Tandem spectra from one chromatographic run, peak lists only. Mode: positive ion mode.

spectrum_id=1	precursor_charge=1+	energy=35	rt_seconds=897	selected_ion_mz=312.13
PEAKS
277.00 / 100
231.01 / 24
249.04 / 11
259.06 / 6
266.21 / 3
105.02 / 3

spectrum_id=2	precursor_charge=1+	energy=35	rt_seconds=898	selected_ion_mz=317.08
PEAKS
273.13 / 100
299.03 / 14
271.05 / 10
231.07 / 7
227.05 / 4
276.01 / 3

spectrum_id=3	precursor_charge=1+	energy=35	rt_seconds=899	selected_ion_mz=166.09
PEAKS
120.02 / 100
121.16 / 8
149.05 / 5
125.94 / 4

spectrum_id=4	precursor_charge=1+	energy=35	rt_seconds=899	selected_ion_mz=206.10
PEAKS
186.09 / 100
144.08 / 73
188.06 / 41
158.13 / 19
142.15 / 16
124.06 / 8
156.10 / 6
138.08 / 6
143.19 / 4

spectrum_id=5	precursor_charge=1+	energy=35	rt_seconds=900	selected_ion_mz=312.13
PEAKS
277.09 / 100
230.97 / 27
248.96 / 17
276.38 / 12
266.15 / 8
294.32 / 8
259.09 / 6
105.08 / 3
284.25 / 3

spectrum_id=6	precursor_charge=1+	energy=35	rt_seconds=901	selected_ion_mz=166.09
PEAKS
120.04 / 100
125.96 / 9
121.08 / 8
148.91 / 5
144.30 / 3

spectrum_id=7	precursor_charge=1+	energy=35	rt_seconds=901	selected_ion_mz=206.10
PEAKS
186.15 / 100
144.03 / 80
188.07 / 39
158.08 / 21
142.11 / 18
124.04 / 7
138.13 / 6
156.13 / 6

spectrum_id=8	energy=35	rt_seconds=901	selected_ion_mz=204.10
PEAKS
186.13 / 100
144.00 / 78
184.15 / 76
142.10 / 35
158.14 / 19
156.07 / 13
140.06 / 10
124.06 / 9
137.95 / 8
183.52 / 8
166.16 / 5
163.06 / 5
154.07 / 4
187.15 / 3
141.11 / 3

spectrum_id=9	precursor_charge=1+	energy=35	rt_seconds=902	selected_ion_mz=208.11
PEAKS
188.07 / 100
144.12 / 64
158.17 / 18
167.01 / 8
124.00 / 6
143.27 / 5
138.10 / 4
184.98 / 4
168.18 / 3

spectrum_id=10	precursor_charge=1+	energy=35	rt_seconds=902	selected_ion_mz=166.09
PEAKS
120.07 / 100
125.97 / 9
121.07 / 8
149.03 / 5
144.36 / 4

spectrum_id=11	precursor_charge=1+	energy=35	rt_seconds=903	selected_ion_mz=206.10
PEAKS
186.11 / 100
144.11 / 71
188.11 / 39
158.07 / 19
142.12 / 14
124.00 / 7
143.32 / 6
156.10 / 6
138.22 / 5

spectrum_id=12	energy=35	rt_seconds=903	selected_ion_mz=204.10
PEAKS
186.14 / 100
184.06 / 82
143.99 / 77
142.09 / 37
158.15 / 19
156.08 / 11
140.08 / 11
138.16 / 7
124.09 / 7
163.01 / 7
166.08 / 5
181.04 / 4
154.19 / 4
176.18 / 3
187.08 / 3
141.18 / 3

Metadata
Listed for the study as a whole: Medicago truncatula, blank sample
Instrument: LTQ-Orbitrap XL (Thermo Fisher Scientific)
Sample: cultivar: Jemalong A17; organism: Medicago truncatula; tissue: shoot
Title: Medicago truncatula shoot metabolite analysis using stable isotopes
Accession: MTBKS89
